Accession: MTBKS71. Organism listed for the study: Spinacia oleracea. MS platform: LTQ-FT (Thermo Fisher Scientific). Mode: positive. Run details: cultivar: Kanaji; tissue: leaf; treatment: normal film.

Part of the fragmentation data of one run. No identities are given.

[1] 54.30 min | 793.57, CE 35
strong (>30%): 596.35 613.60 614.34
medium (5-30%): 236.24 336.18 347.04 363.24 370.47 384.19 456.60 503.25 526.38 530.42 560.55 592.39 758.45 774.75 775.71

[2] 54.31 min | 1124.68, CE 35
strong (>30%): 1065.52 1066.55
medium (5-30%): 994.57 995.58 1037.59 1038.59 1105.60 1106.57
weak (<5%): 863.49 864.48 1067.57 1095.58 1096.55

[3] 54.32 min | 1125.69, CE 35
strong (>30%): 1067.58
medium (5-30%): 996.54 1039.62 1066.57 1068.66 1107.64
weak (<5%): 995.67 1106.74

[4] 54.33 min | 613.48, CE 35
strong (>30%): 521.39 539.38 595.43
medium (5-30%): 335.29 337.36 355.38 381.45 451.43 475.33 489.37 501.36 503.46 515.48 517.44 529.35 543.49 557.35 577.47

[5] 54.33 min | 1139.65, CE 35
strong (>30%): 1081.50 1121.54
medium (5-30%): 1082.59
weak (<5%): 1010.52 1053.53 1120.93 1122.62

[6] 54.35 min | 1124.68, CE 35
strong (>30%): 1065.58 1066.58
medium (5-30%): 994.51 995.58 1037.53 1038.64 1067.62 1105.57 1106.62
weak (<5%): 863.43 864.53 1096.67

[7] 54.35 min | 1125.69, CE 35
strong (>30%): 1066.58 1067.57
medium (5-30%): 996.61 1039.58 1106.60 1107.61
weak (<5%): 995.77 1065.55 1068.65 1097.64

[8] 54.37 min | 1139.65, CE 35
strong (>30%): 1081.50 1121.51
medium (5-30%): 1010.47 1082.62
weak (<5%): 1053.52

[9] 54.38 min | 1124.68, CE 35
strong (>30%): 1065.54 1066.54
medium (5-30%): 995.58 1038.61 1067.68 1105.58 1106.58
weak (<5%): 864.45 994.57 1096.55

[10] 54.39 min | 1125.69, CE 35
strong (>30%): 1066.52 1067.56
medium (5-30%): 995.57 996.56 1038.58 1039.60 1106.61 1107.59
weak (<5%): 864.53 1096.63

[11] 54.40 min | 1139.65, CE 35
strong (>30%): 1081.51 1121.54
medium (5-30%): 1082.60
weak (<5%): 1010.49 1053.55 1111.58

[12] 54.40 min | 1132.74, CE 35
strong (>30%): 814.57 1070.42

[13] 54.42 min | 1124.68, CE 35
strong (>30%): 1065.63 1066.56
medium (5-30%): 994.49 995.51 1037.54 1038.59 1105.59 1106.59
weak (<5%): 863.47 864.49 949.60 1067.65 1095.64 1096.64

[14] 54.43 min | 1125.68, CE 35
strong (>30%): 1066.54 1067.56
medium (5-30%): 995.56 996.65 1038.59 1106.59 1107.57
weak (<5%): 864.53 1039.63

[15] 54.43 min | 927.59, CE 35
strong (>30%): 585.46 586.49
medium (5-30%): 290.19 317.44 333.02 335.31 397.31 408.00 447.93 461.52 493.79 501.53 567.29 568.16 652.86 729.28 730.54 909.40

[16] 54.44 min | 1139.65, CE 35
strong (>30%): 1081.52 1121.50
medium (5-30%): 1080.92 1082.57
weak (<5%): 1010.52 1053.61

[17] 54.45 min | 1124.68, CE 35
strong (>30%): 1065.60 1066.58
medium (5-30%): 994.57 995.65 1037.54 1105.57 1106.59
weak (<5%): 863.51 864.50 1038.56 1067.66 1095.57 1096.57

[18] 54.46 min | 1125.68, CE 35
strong (>30%): 1066.70 1067.60 1107.59
medium (5-30%): 995.62 996.57 1039.60 1065.97 1106.63
weak (<5%): 864.52 865.50 1038.68 1068.62 1096.55 1097.60

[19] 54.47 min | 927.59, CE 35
strong (>30%): 585.47 586.57
medium (5-30%): 475.31 493.32 567.40 568.38
weak (<5%): 310.09 415.22 419.13 461.51 469.70 473.14 494.32 497.42 730.13

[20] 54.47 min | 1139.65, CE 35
strong (>30%): 1081.48 1121.55
medium (5-30%): 1082.59
weak (<5%): 1010.43 1053.53

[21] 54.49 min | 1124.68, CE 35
strong (>30%): 1065.58 1066.59
medium (5-30%): 994.61 995.66 1038.61 1105.61 1106.58
weak (<5%): 863.35 864.44 1037.58 1067.60 1095.57 1096.63

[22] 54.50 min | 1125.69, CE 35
strong (>30%): 1066.71 1067.61 1107.61
medium (5-30%): 995.63 996.57 1039.62 1065.95 1106.64
weak (<5%): 1038.68 1068.54 1096.59 1097.61

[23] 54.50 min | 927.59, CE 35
strong (>30%): 585.41 586.35
medium (5-30%): 313.28 335.20 337.07 338.25 379.11 469.61 471.07 493.63 545.32 567.36 568.46 694.20 728.95 824.78 881.34 891.49

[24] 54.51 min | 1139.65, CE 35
strong (>30%): 1081.51 1121.53
medium (5-30%): 1082.60
weak (<5%): 1010.47 1053.50 1122.59

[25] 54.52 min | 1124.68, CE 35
strong (>30%): 1065.62 1066.57
medium (5-30%): 994.51 995.51 1038.66 1105.54 1106.57
weak (<5%): 864.41 1037.69 1067.56 1096.60

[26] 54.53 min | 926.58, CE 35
strong (>30%): 585.53
medium (5-30%): 387.39 511.33 567.40 584.91 693.37 711.37
weak (<5%): 305.18 307.34 335.21 461.41 475.39 493.39 497.31 521.33 664.96 669.44 867.55

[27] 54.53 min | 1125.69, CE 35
strong (>30%): 1066.53 1067.57
medium (5-30%): 995.65 996.57 1039.63 1106.58 1107.57
weak (<5%): 864.46 1038.66 1068.64 1097.59

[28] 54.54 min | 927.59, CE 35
strong (>30%): 585.24 586.39
medium (5-30%): 289.12 319.32 401.26 416.35 449.36 487.03 493.44 497.26 530.29 543.41 544.36 568.36 746.48 747.22 835.64 867.68

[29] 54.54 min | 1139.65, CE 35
strong (>30%): 1081.48 1121.56
medium (5-30%): 1082.51
weak (<5%): 1010.56 1053.61 1122.64

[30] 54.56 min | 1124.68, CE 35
strong (>30%): 1065.56 1066.56
medium (5-30%): 995.57 1038.59 1067.63 1105.58 1106.60
weak (<5%): 994.57 1096.64

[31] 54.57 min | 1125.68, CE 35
strong (>30%): 1066.62 1067.59
medium (5-30%): 995.55 996.60 1038.64 1039.63 1065.98 1106.62 1107.64
weak (<5%): 864.50 1096.65

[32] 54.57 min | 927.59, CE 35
strong (>30%): 585.42 586.29
medium (5-30%): 320.41 335.37 381.53 419.23 430.51 433.27 458.56 480.52 502.22 513.04 567.47 568.52 581.53 711.50 891.72 909.41

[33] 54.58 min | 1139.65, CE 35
strong (>30%): 1081.49 1121.51
medium (5-30%): 1010.57 1082.51
weak (<5%): 1053.59

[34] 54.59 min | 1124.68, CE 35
strong (>30%): 1065.55 1066.60
medium (5-30%): 994.50 995.61 1038.61 1067.62 1105.56 1106.57
weak (<5%): 864.48 1037.73 1096.56

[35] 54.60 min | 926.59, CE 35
strong (>30%): 585.40
medium (5-30%): 265.26 313.15 327.50 335.30 475.56 489.39 493.43 503.55 567.30 729.24
weak (<5%): 359.55 369.38 405.47 505.18 546.40 673.38 746.46

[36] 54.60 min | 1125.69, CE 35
strong (>30%): 1066.53 1067.58
medium (5-30%): 995.56 996.65 1106.58 1107.63
weak (<5%): 1038.72 1039.59 1068.62 1096.59 1097.59

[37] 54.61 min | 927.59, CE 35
strong (>30%): 585.38 586.44
medium (5-30%): 275.30 334.70 369.64 405.22 458.39 484.05 511.55 512.44 565.56 567.05 568.86 677.47 716.88 863.22 884.16 908.82

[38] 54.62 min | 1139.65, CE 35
strong (>30%): 1081.50 1121.51
medium (5-30%): 1082.44
weak (<5%): 1010.53 1053.51

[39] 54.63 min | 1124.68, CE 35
strong (>30%): 1065.68 1066.59
medium (5-30%): 995.50 1038.53 1067.63 1106.63
weak (<5%): 864.48 1105.64

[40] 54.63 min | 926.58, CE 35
strong (>30%): 585.48
medium (5-30%): 289.47 351.03 383.38 461.65 493.42 567.44 820.44
weak (<5%): 275.29 333.18 335.55 345.40 381.42 475.27 479.26 501.63 549.26 653.46

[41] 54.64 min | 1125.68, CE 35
strong (>30%): 1066.67 1067.56
medium (5-30%): 995.57 996.56 1038.62 1039.65 1066.06 1106.60 1107.58
weak (<5%): 864.43 1096.55

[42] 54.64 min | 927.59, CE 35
strong (>30%): 567.48 585.54 586.68 729.30
medium (5-30%): 290.48 292.14 362.88 423.46 429.97 471.23 568.42 573.02 614.56 661.53 675.35 730.55 744.98 863.97

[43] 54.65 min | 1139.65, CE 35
strong (>30%): 1081.56 1121.54
medium (5-30%): 1082.60
weak (<5%): 1010.52 1053.48 1122.67

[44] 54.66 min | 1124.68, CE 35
strong (>30%): 1065.70 1066.62
medium (5-30%): 995.55 1038.56 1067.63 1105.56 1106.56
weak (<5%): 864.47 949.67 994.58 1096.60

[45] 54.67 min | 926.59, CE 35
strong (>30%): 585.47
medium (5-30%): 261.21 307.44 373.33 409.24 477.55 503.35 549.41 567.42 693.84 729.50 765.84
weak (<5%): 337.31 385.28 465.55 469.21 511.25 550.70

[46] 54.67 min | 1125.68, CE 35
strong (>30%): 1066.65 1067.58
medium (5-30%): 995.60 996.55 1038.68 1039.62 1065.96 1106.53 1107.59
weak (<5%): 864.47 1068.60 1097.68

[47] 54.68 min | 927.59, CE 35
strong (>30%): 586.38
medium (5-30%): 281.43 344.08 448.15 453.53 493.11 502.26 554.37 568.38 585.42 616.47 619.44 643.26 881.87 901.10
weak (<5%): 336.56 394.38 409.13

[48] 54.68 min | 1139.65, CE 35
strong (>30%): 1081.51 1121.52
medium (5-30%): 1053.53 1082.51
weak (<5%): 1010.48 1122.58

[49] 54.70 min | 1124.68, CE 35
strong (>30%): 1065.53 1066.56
medium (5-30%): 994.56 995.59 1038.57 1105.60 1106.59
weak (<5%): 863.43 864.46 1037.62 1067.63 1096.63

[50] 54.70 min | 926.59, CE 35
strong (>30%): 567.41 585.32
medium (5-30%): 321.25 335.40 409.54 431.16 443.43 475.48 493.35 729.32 741.87
weak (<5%): 281.38 317.13 433.44 465.17 501.35 615.15 897.70

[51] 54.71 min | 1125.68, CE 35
strong (>30%): 1066.57 1067.58
medium (5-30%): 995.52 996.54 1039.57 1068.59 1106.52 1107.57
weak (<5%): 1038.47 1096.58 1097.72

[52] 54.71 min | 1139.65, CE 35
strong (>30%): 1081.53 1121.51
medium (5-30%): 1053.53 1080.93 1082.46
weak (<5%): 1010.47 1111.56

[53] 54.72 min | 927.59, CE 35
strong (>30%): 567.33 585.45 586.34
medium (5-30%): 308.38 340.30 356.92 430.55 446.38 474.58 493.57 515.21 568.57 609.43 628.44 637.25 655.05 721.40 881.59

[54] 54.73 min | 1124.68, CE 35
strong (>30%): 1065.53 1066.55
medium (5-30%): 995.58 1038.61 1105.61 1106.62
weak (<5%): 994.57 1067.52

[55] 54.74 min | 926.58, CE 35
strong (>30%): 585.43
medium (5-30%): 313.28 527.31 540.42 567.51 627.29 711.40
weak (<5%): 343.36 413.55 616.68 656.29 701.28 746.38 830.16 854.37

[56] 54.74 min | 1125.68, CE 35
strong (>30%): 1066.70 1067.62
medium (5-30%): 995.75 996.57 1038.71 1039.62 1065.97 1106.57 1107.60
weak (<5%): 864.48 865.50 1068.69 1097.63

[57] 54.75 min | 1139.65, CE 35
strong (>30%): 1081.47 1121.52
medium (5-30%): 1053.55 1082.53
weak (<5%): 1010.66

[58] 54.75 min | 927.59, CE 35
strong (>30%): 386.66 516.02 568.51 586.55
medium (5-30%): 305.14 325.53 416.37 470.48 494.72 533.43 543.26 567.56 585.56 592.58 593.55 692.30 814.35 868.57

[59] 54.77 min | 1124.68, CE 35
strong (>30%): 1065.55 1066.60
medium (5-30%): 994.51 995.54 1038.57 1105.60 1106.58
weak (<5%): 863.53 864.55 1037.63 1067.66 1096.57

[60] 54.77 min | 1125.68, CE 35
strong (>30%): 1066.54 1067.58
medium (5-30%): 995.60 996.57 1038.60 1039.64 1106.59 1107.62
weak (<5%): 864.50 1096.59 1097.65

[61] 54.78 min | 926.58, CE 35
strong (>30%): 585.35
medium (5-30%): 307.40 317.54 335.37 337.52 371.41 475.46 477.61 493.73 511.40 549.46 557.80 567.49 643.44 654.56 854.74
weak (<5%): 423.66 760.37

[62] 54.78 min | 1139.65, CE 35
strong (>30%): 1081.52 1121.54
medium (5-30%): 1010.53 1053.47 1080.90 1082.52
weak (<5%): 1111.42 1122.56

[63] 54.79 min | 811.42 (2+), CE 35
strong (>30%): 679.76 680.47 736.27 737.00
medium (5-30%): 665.80 666.51 722.82 727.96 787.78 788.63 793.14 793.92 1065.43 1066.41 1164.52 1165.51 1221.52 1222.51

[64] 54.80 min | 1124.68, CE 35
strong (>30%): 1065.55 1066.60
medium (5-30%): 994.59 995.58 1037.58 1038.61 1105.56 1106.60
weak (<5%): 863.57 864.54 1095.53

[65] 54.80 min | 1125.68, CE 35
strong (>30%): 1066.55 1067.55
medium (5-30%): 995.55 996.54 1038.58 1106.60 1107.63
weak (<5%): 864.47 1039.63 1068.55 1096.62

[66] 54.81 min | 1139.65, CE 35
strong (>30%): 1081.47 1121.55
medium (5-30%): 1010.53 1053.57 1082.57
weak (<5%): 1111.53

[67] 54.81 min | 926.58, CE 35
strong (>30%): 585.33
medium (5-30%): 289.50 335.54 337.27 353.54 363.52 450.98 455.41 457.61 474.91 493.33 511.58 549.21 565.67 567.42 577.44 627.15 749.89

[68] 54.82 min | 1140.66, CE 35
strong (>30%): 1081.50 1082.49 1122.55
medium (5-30%): 1054.54 1121.59
weak (<5%): 1010.54 1011.48 1083.54

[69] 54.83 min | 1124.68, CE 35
strong (>30%): 1065.59 1066.57
medium (5-30%): 994.58 995.57 1037.54 1038.53 1105.58 1106.58
weak (<5%): 863.50 864.55 1067.56 1095.53 1096.58

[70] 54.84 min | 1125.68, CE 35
strong (>30%): 1066.63 1067.56
medium (5-30%): 995.56 996.58 1038.63 1039.61 1065.96 1106.65 1107.64
weak (<5%): 864.49 1068.54 1096.55

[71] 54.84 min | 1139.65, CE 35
strong (>30%): 1081.53 1121.56
medium (5-30%): 1010.43 1053.52 1082.54
weak (<5%): 1122.59

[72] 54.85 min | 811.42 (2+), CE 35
strong (>30%): 679.74 680.46 736.60
medium (5-30%): 666.13 722.66 727.60 737.46 788.06 793.11 994.37 1065.40 1066.47 1164.47 1165.47 1166.50 1221.50 1222.60
weak (<5%): 723.52

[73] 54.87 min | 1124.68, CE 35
strong (>30%): 1065.60 1066.58
medium (5-30%): 994.60 995.56 1038.56 1105.70 1106.63
weak (<5%): 864.47 1037.54 1067.61 1096.56

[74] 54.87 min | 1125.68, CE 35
strong (>30%): 1066.81 1067.60 1107.60
medium (5-30%): 996.53 1039.59 1066.01 1097.63 1106.58
weak (<5%): 995.48 1068.60
